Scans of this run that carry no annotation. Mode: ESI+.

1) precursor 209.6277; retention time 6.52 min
mz                    relative abundance %
===========================================
85.0999               68
95.0830               76
97.9866               28
107.0873              66
109.0994              57
112.0537              90
132.0008              66
135.1195              54
149.0620              82
149.1377              77
151.1382              57
167.0230              100
192.1795              68

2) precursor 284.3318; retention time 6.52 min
mz                    relative abundance %
===========================================
85.1026               11
107.0859              13
137.1359              12
163.1470              6
169.1555              5
172.1403              6
211.2061              10
212.9236              9
213.1847              5
223.1096              7
224.0926              7
253.1642              3
265.2742              8
266.2658              10
267.2716              7
269.2531              9
284.3331              100

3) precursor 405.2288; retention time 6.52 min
mz                    relative abundance %
===========================================
147.1065              8
205.1067              5
213.1314              6
239.1537              5
277.0948              5
281.0966              7
288.1249              5
303.1822              5
307.2672              7
307.3722              5
321.1916              6
325.2703              100
326.2772              28
337.6980              6
359.2055              4
387.1954              6
403.2410              4
403.3138              8

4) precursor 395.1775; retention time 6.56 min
mz                    relative abundance %
===========================================
251.1711              13
253.1825              16
269.1810              5
271.1947              23
289.2064              14
289.2460              6
290.2109              5
295.1895              6
307.2111              7
315.2215              35
316.2278              6
333.2327              17
334.2364              10
377.1597              7
377.3272              6
379.1975              7
393.2993              6
395.1778              100

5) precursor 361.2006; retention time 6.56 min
mz                    relative abundance %
===========================================
91.0534               4
109.1039              4
155.0847              4
189.0397              3
195.1271              19
230.1587              4
233.0968              2
242.0718              2
242.8634              1
279.0750              1
281.2451              100
282.2498              10
284.1438              3
299.0138              3
338.6826              5
340.7303              4
341.2146              4
342.1996              2

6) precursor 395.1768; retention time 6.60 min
mz                    relative abundance %
===========================================
101.0075              10
116.9840              10
133.0923              10
221.1577              10
269.1774              14
271.2726              10
287.1866              24
289.2078              48
297.2081              13
299.2182              10
315.2201              79
316.2216              14
333.2316              30
351.2448              19
375.2558              10
377.1610              14
377.3278              20
395.1729              100

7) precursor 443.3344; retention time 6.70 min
mz                    relative abundance %
===========================================
119.0907              3
143.0701              3
143.1077              2
227.0652              2
259.0309              3
287.2512              2
296.1671              2
311.3839              2
316.2967              3
341.2007              2
347.3195              2
348.8647              2
371.1714              2
403.1758              2
405.2315              2
440.3717              2
441.3040              2
443.3342              100

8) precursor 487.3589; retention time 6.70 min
mz                    relative abundance %
===========================================
93.0717               4
101.0572              5
111.1362              5
175.1242              4
189.1627              5
225.1127              6
229.0757              4
251.0897              5
312.3131              4
327.2871              5
337.1610              5
344.8281              5
377.3190              4
427.2083              5
438.7568              5
467.8311              4
485.3193              14
487.3575              100

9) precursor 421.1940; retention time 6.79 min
mz                    relative abundance %
===========================================
239.1495              15
253.1827              14
269.1766              18
271.1930              29
287.1902              35
289.2084              27
307.2280              17
315.2264              16
325.2743              100
330.1631              15
334.2456              16
341.2397              19
359.2443              63
360.2489              24
401.3032              13
405.2322              18
408.2385              13
421.1932              62

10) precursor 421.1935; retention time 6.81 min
mz                    relative abundance %
===========================================
225.1554              14
243.1029              14
270.1805              14
271.1869              14
289.2056              17
315.2201              38
325.2751              100
326.2743              27
333.2455              18
341.2357              31
359.2450              55
359.3070              12
359.7233              17
368.1794              15
405.2297              39
406.2237              18
419.2854              14
421.1920              75

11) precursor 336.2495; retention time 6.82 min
mz                    relative abundance %
===========================================
148.1234              31
212.2051              31
224.9881              42
238.2241              23
254.1950              11
297.0099              34
333.9081              16
334.2804              22
336.2488              100

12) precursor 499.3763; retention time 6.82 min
mz                    relative abundance %
===========================================
209.1495              9
225.0746              9
271.1947              11
281.2602              11
288.1509              9
291.0975              13
297.2010              9
395.3648              9
400.2219              11
442.5031              13
478.7475              12
480.3828              11
481.1817              11
481.3425              11
485.9866              16
497.2966              18
497.3610              19
499.3727              100

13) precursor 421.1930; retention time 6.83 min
mz                    relative abundance %
===========================================
93.0658               8
111.0822              8
153.0575              8
211.1376              10
245.0145              9
253.1819              10
269.1850              8
271.1925              8
288.1614              10
315.2148              11
325.2703              100
326.2701              17
359.2463              21
367.1576              8
378.2841              8
405.2270              54
419.2949              8
421.1940              63

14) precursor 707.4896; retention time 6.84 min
mz                    relative abundance %
===========================================
89.0616               16
117.0893              14
147.1261              12
211.0743              14
282.2460              15
283.1777              13
283.2746              12
365.1325              17
366.7844              15
381.2227              18
408.3097              14
439.1905              17
455.3112              13
544.2808              12
632.4445              12
673.3170              15
705.4529              27
707.4900              100

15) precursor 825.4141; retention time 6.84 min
mz                    relative abundance %
===========================================
229.0951              17
289.2068              15
427.2101              76
428.2152              33
429.2109              19
443.1906              16
458.6871              17
461.1857              27
462.1730              17
475.6839              17
515.2637              21
633.8571              20
665.4865              18
745.4829              18
746.4716              19
822.5779              15
823.5518              53
825.4081              100

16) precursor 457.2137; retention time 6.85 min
mz                    relative abundance %
===========================================
111.0728              12
140.0700              15
245.1356              12
249.1480              15
249.1837              13
271.1890              22
275.1103              24
287.1788              13
359.2484              31
375.2344              22
378.2905              15
421.1909              58
422.1947              12
439.2080              100
441.2000              34
454.3885              39
455.1709              15
455.3882              15

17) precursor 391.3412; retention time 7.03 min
mz                    relative abundance %
===========================================
89.0576               18
95.0902               19
111.1148              12
115.0722              14
127.1512              17
133.0854              44
139.1196              17
149.0218              18
168.0425              16
195.1189              47
230.1792              19
291.0222              14
315.2943              13
333.1767              12
354.8081              13
388.8437              12
389.2635              19
391.3364              100

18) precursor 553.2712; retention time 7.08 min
mz                    relative abundance %
===========================================
99.0444               3
189.0445              5
251.0824              5
269.1716              4
271.1982              4
283.2594              5
297.2173              3
315.2197              4
403.2688              4
413.3269              8
429.2841              8
447.3044              7
473.3163              23
474.3276              4
476.3196              3
536.9941              4
551.3653              5
553.2740              100

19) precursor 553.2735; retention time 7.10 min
mz                    relative abundance %
===========================================
133.0859              6
233.0726              6
251.0815              6
251.1699              4
269.1832              4
271.1939              5
287.1866              4
289.2037              5
315.2244              6
341.2347              4
359.2478              6
403.2708              6
429.2790              3
447.2966              7
473.3150              20
474.3229              7
551.3835              4
553.2693              100

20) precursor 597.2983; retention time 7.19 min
mz                    relative abundance %
===========================================
207.0549              4
233.0683              7
251.0834              2
271.1905              3
277.0943              5
309.2776              3
315.2228              4
333.2384              2
341.2453              2
359.2435              3
403.2720              2
429.2876              2
447.3052              3
473.3146              4
517.3462              27
518.3496              3
519.3444              2
597.2972              100

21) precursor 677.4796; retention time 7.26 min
mz                    relative abundance %
===========================================
81.0343               2
121.0995              2
205.1955              2
221.1609              2
283.2605              3
284.2787              2
369.2951              3
391.3234              2
400.2557              2
471.2230              2
491.3271              2
507.2733              2
557.3087              2
589.3882              2
646.0333              2
674.5379              2
675.4129              4
677.4845              100

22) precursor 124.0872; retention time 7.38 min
mz                    relative abundance %
===========================================
124.0348              11
124.0859              100
124.5178              3

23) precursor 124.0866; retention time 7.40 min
mz                    relative abundance %
===========================================
124.0341              7
124.0599              10
124.0872              100
124.1686              2
124.1962              3

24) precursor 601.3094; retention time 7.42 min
mz                    relative abundance %
===========================================
105.0343              3
179.0696              5
254.1467              3
259.0367              4
272.9181              3
315.0969              12
349.1559              3
409.3472              3
412.3729              3
453.3187              3
471.1772              5
499.2466              5
527.2396              11
528.2338              3
545.2490              6
587.3118              3
599.4175              18
601.3091              100

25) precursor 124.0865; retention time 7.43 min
mz                    relative abundance %
===========================================
107.0444              4
124.0877              100

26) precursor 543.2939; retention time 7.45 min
mz                    relative abundance %
===========================================
81.0694               8
170.0584              8
170.1283              7
175.1337              9
252.1971              8
274.0911              7
331.2846              7
335.1888              9
343.2274              7
366.3121              9
401.2223              7
423.3445              30
464.7583              9
486.2616              7
498.4785              7
515.9755              7
541.3787              21
543.2959              100

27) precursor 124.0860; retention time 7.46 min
mz                    relative abundance %
===========================================
105.5940              2
124.0868              100

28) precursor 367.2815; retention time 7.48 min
mz                    relative abundance %
===========================================
86.0957               19
109.0661              25
117.0919              6
175.8992              8
201.0411              21
205.1561              16
222.0500              9
291.1182              15
301.8952              19
302.8907              16
314.9826              3
323.3439              12
325.2151              3
326.1688              17
346.1719              8
350.9306              13
365.1266              12
367.2815              100

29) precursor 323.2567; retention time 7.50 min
mz                    relative abundance %
===========================================
161.1577              13
169.1565              12
207.1217              18
225.1503              2
251.1819              13
278.0653              10
300.9214              16
303.8509              5
306.3500              16
307.1945              12
323.2546              100

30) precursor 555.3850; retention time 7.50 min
mz                    relative abundance %
===========================================
122.1079              42
161.1251              35
177.1155              55
198.9839              37
227.2335              42
283.0964              48
283.1987              33
303.1089              35
385.3171              36
439.3733              41
443.7881              48
453.3124              53
525.8369              41
537.4438              47
537.9868              44
553.3727              67
553.4171              35
555.3831              100

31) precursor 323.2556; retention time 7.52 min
mz                    relative abundance %
===========================================
137.0379              26
139.1134              23
159.1013              13
176.9666              22
199.1523              29
201.1709              22
251.2442              29
254.9860              12
278.8968              22
289.1279              16
323.2542              100

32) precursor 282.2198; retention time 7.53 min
mz                    relative abundance %
===========================================
115.9613              10
134.1104              12
157.9253              9
171.1380              8
263.9097              12
265.1330              9
282.2229              100

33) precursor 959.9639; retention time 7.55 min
mz                    relative abundance %
===========================================
181.1043              59
219.0562              61
299.0826              61
402.2128              66
426.8618              66
493.3483              60
499.2958              86
501.3286              54
512.8652              70
529.2953              76
643.1645              61
643.6656              61
714.9365              54
777.8023              100
825.4852              71
925.3940              71
945.0067              55
957.9277              68

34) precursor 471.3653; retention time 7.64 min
mz                    relative abundance %
===========================================
130.0983              16
133.0879              13
161.1311              18
169.2027              10
187.1037              12
223.0690              10
233.1930              11
237.0383              15
261.1803              14
317.2126              12
391.2795              8
411.2268              12
428.1918              16
430.7902              8
455.7412              13
469.3437              27
469.4168              7
471.3678              100

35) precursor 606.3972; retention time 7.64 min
mz                    relative abundance %
===========================================
99.1175               10
117.0897              19
138.1360              10
175.1294              11
203.1174              12
303.2252              8
307.2678              8
309.2958              9
331.8931              8
377.2300              8
431.8072              7
435.3083              10
449.3244              7
484.2441              12
551.9745              10
570.9452              8
586.2798              7
606.3979              100

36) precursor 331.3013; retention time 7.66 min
mz                    relative abundance %
===========================================
95.0851               11
153.0866              4
236.8359              30
297.1048              13
313.2951              35
315.3145              25
329.1957              26
329.2309              19
331.3030              100

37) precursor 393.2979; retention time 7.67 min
mz                    relative abundance %
===========================================
101.0502              9
167.0528              17
172.1184              12
298.0273              13
325.1535              10
331.1721              11
331.1942              10
358.0006              8
391.2920              6
393.2987              100

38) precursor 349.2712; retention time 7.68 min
mz                    relative abundance %
===========================================
116.9812              12
160.9610              13
172.1913              5
231.0499              14
266.0874              15
313.2025              14
313.2916              13
331.2939              18
333.3003              14
347.6880              6
349.2762              100

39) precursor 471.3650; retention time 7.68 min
mz                    relative abundance %
===========================================
177.1113              2
229.1987              5
279.1698              4
287.2517              4
334.0020              3
406.3157              2
411.2175              10
415.3551              5
437.3912              7
437.6946              5
468.2105              4
469.2969              6
471.3649              100

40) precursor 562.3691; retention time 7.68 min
mz                    relative abundance %
===========================================
85.1027               58
89.0575               50
177.1103              83
188.1041              58
221.1371              47
239.2360              51
262.1505              54
291.1613              51
306.2741              48
309.2753              100
421.2791              59
429.2845              49
451.2596              50
464.4198              50
485.4136              51
551.8787              63
559.2730              68
560.3865              53

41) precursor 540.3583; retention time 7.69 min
mz                    relative abundance %
===========================================
89.0574               5
133.0885              5
166.0916              5
176.0187              5
177.1142              12
212.0852              5
225.2561              5
232.1308              6
276.1679              5
298.1044              6
417.2371              5
427.2981              4
457.3468              5
521.4453              5
529.3837              5
529.8644              6
537.0040              8
540.3594              100

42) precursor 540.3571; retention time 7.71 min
mz                    relative abundance %
===========================================
133.0917              7
143.0874              8
177.1176              9
209.0854              12
231.0188              8
286.2336              7
299.2978              8
311.2889              12
381.3144              8
417.7419              8
418.2492              16
421.2524              11
463.2563              8
463.3993              13
471.3026              8
483.3000              7
538.4064              13
540.3577              100

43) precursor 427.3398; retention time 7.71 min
mz                    relative abundance %
===========================================
125.1412              18
135.1474              10
209.0583              26
213.8953              14
226.2134              16
227.1349              19
284.8158              17
312.2705              15
357.8253              19
359.0786              18
383.3751              10
405.2444              17
407.0533              20
409.3260              9
410.4379              20
425.2868              21
425.3476              18
427.3374              100

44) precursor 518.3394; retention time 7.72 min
mz                    relative abundance %
===========================================
89.0604               9
95.0866               6
133.0869              11
166.0931              9
195.1408              6
210.1169              8
263.1287              7
309.2722              8
313.2885              7
322.7407              6
345.2622              7
364.7065              6
379.2923              7
507.8656              13
515.3719              6
515.8306              6
516.3727              7
518.3428              100

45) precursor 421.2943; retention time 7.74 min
mz                    relative abundance %
===========================================
133.1052              55
175.1129              32
176.1023              30
182.0525              39
186.0504              17
202.9876              31
203.0159              29
231.0230              43
232.0302              44
263.0844              21
340.1933              29
340.9966              33
342.2026              35
395.2311              25
404.9875              36
419.2727              31
419.3023              35
421.2995              100

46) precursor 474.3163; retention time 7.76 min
mz                    relative abundance %
===========================================
89.0553               17
109.0982              9
169.1867              11
185.0779              15
225.2571              11
241.0121              8
255.0535              11
314.2422              17
331.1793              20
351.1937              28
351.6992              13
375.2069              11
397.3360              20
437.2365              18
472.3152              9
472.3429              9
472.7680              9
474.3139              100

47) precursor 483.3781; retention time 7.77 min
mz                    relative abundance %
===========================================
112.0823              5
147.1023              6
153.1597              4
189.0865              5
189.1067              7
218.1892              4
287.1194              5
308.2016              4
334.1888              5
435.3891              3
438.0943              4
440.7701              4
452.3096              5
464.4659              3
481.3063              6
481.3666              39
481.5055              3
483.3798              100

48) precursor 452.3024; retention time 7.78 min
mz                    relative abundance %
===========================================
89.0629               22
166.0960              7
200.1607              10
221.1398              19
237.1011              15
256.2726              10
270.1241              21
277.1602              17
305.1651              14
329.6849              16
375.3436              4
383.2907              6
391.3608              8
396.3286              6
413.2659              9
415.1995              13
419.2361              8
452.2996              100

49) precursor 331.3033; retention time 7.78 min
mz                    relative abundance %
===========================================
79.0216               15
149.0607              20
253.9785              8
296.2789              18
302.8128              13
303.1695              3
313.2980              17
314.2971              9
329.2400              16
329.3161              8
331.3032              100

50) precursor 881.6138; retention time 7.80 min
mz                    relative abundance %
===========================================
111.1176              9
219.1745              6
307.1610              8
349.1944              7
354.3687              6
430.2884              7
437.2657              7
498.2710              7
523.3439              5
549.2954              6
580.3799              7
604.6995              7
619.0905              5
732.9792              6
735.4564              6
738.0920              7
877.6718              6
881.6166              100

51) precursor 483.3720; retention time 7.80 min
mz                    relative abundance %
===========================================
167.0391              12
177.0694              14
191.1822              15
193.0864              16
199.0885              14
207.0276              12
209.1159              18
240.2334              15
327.2322              16
329.0964              15
354.1902              13
372.2186              24
410.8644              12
418.7898              11
435.3895              20
452.7971              17
481.3646              83
483.3697              100

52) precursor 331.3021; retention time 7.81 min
mz                    relative abundance %
===========================================
97.0982               29
127.0971              21
165.1028              24
251.2207              3
286.3011              3
289.1491              12
295.1342              24
313.2903              10
323.2278              16
329.1878              20
331.3010              100

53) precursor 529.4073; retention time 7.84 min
mz                    relative abundance %
===========================================
109.1010              5
119.0077              5
144.1126              5
151.1073              5
161.1335              4
184.8892              4
201.1639              5
241.1484              7
268.8992              4
278.2281              4
301.2120              4
355.2930              4
442.4928              5
453.3383              5
476.5415              5
507.4943              4
508.9545              5
529.4067              100

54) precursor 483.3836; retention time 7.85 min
mz                    relative abundance %
===========================================
240.9179              28
241.1981              33
259.1648              32
290.2065              9
319.2252              34
367.2402              20
392.1586              26
398.3234              25
425.1501              20
425.3571              27
456.3531              35
463.2252              18
465.3136              27
480.3414              7
481.3610              100

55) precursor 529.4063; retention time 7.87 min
mz                    relative abundance %
===========================================
151.1130              9
161.1365              9
162.9108              8
175.1471              8
187.1471              10
194.1642              10
201.1654              12
205.1584              7
217.1480              8
219.1381              7
357.2450              14
365.7253              8
407.3230              7
449.3365              7
467.3517              44
468.3729              8
486.4086              7
529.4000              100

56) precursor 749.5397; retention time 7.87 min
mz                    relative abundance %
===========================================
115.0771              10
135.1040              12
148.0905              11
179.1849              12
272.0889              11
311.2381              11
381.2959              21
393.3087              12
450.3443              12
455.3836              13
459.8250              12
503.3490              14
665.4921              14
706.1019              10
731.4774              11
746.4750              10
747.5327              24
749.5385              100

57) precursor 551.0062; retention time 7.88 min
mz                    relative abundance %
===========================================
95.0118               34
277.1396              33
278.2838              36
298.2837              57
310.2169              32
331.1798              45
344.9321              44
364.2933              33
409.3491              34
510.9717              34
523.9627              41
527.9885              100
529.9888              31
536.9916              74
537.5005              32
538.0402              43
538.4953              52
549.3923              40

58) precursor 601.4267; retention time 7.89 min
mz                    relative abundance %
===========================================
115.0354              7
163.1084              8
211.1093              6
238.0342              5
252.1891              6
272.1458              6
327.1954              6
333.1822              6
345.1813              10
363.1963              6
412.3406              5
439.3354              7
481.3873              16
523.3583              6
555.6461              11
563.3900              7
599.4058              10
601.4286              100

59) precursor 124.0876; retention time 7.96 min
mz                    relative abundance %
===========================================
123.0902              16
124.0411              10
124.0855              100
124.2690              2
124.3824              2
124.4423              1

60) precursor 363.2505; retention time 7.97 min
mz                    relative abundance %
===========================================
140.0041              2
182.8884              2
197.0657              2
226.9532              2
251.1278              9
252.1262              3
304.1876              1
361.2596              2
363.2509              100

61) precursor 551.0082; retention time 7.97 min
mz                    relative abundance %
===========================================
87.0416               45
117.9572              37
133.9733              37
158.9940              36
217.1856              45
283.2630              49
350.8786              41
385.1476              39
411.9490              35
412.9993              47
413.9824              37
416.9586              45
431.4921              50
508.2851              42
528.1314              37
528.9844              47
531.3895              45
536.9919              100

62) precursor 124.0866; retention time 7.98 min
mz                    relative abundance %
===========================================
97.0767               6
124.0876              100

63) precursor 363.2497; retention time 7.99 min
mz                    relative abundance %
===========================================
138.9998              6
167.0294              7
222.8686              7
226.9582              6
251.1164              9
252.1268              7
264.2687              6
267.2697              6
269.1305              6
281.2436              5
302.9806              6
361.2776              7
363.2510              100

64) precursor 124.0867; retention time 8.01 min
mz                    relative abundance %
===========================================
123.0920              18
124.0367              4
124.0877              100

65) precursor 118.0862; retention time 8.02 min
mz                    relative abundance %
===========================================
115.9637              7
118.0867              100

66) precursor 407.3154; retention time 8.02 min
mz                    relative abundance %
===========================================
185.1184              12
213.1669              13
253.8929              12
271.7319              2
299.8750              13
325.2684              12
347.1834              10
407.3147              100

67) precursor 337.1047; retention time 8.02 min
mz                    relative abundance %
===========================================
103.0748              13
139.0574              11
183.0453              13
184.9002              15
288.8570              13
321.9383              17
335.2001              14
335.2605              15
337.1054              100

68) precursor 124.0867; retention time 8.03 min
mz                    relative abundance %
===========================================
123.0973              12
124.0391              9
124.0857              100
124.1268              1

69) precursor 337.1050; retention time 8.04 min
mz                    relative abundance %
===========================================
147.0058              15
219.1312              13
251.0353              7
308.9094              17
335.2898              19
337.1035              100

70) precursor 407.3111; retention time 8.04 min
mz                    relative abundance %
===========================================
80.9461               12
327.2361              13
362.8242              7
385.7900              9
407.3118              100

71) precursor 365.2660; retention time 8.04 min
mz                    relative abundance %
===========================================
184.8821              26
222.9781              16
252.8750              17
293.2076              24
327.9032              16
347.3155              26
365.2663              100

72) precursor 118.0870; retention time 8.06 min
mz                    relative abundance %
===========================================
118.0860              100

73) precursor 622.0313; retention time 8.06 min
mz                    relative abundance %
===========================================
133.0829              15
188.1035              15
263.1455              17
278.9019              17
285.9564              15
287.9557              27
289.9408              14
292.9235              15
309.1542              19
330.1941              16
337.1154              16
393.9738              14
397.3057              16
413.9674              13
499.3698              15
564.0771              24
606.2599              22
622.0350              100

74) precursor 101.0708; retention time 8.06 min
mz                    relative abundance %
===========================================
100.9461              15
101.0712              100
101.1854              5

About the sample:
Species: Homo sapiens
Acquired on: maXis
Preparation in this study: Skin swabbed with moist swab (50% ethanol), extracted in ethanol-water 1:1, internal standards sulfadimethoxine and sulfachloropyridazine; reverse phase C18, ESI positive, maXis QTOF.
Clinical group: healthy
Method: C18 reverse phase, ESI positive, maXis
Extract: ethanol-water 1:1
Material: facial skin swab
Data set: Shiseido skin samples
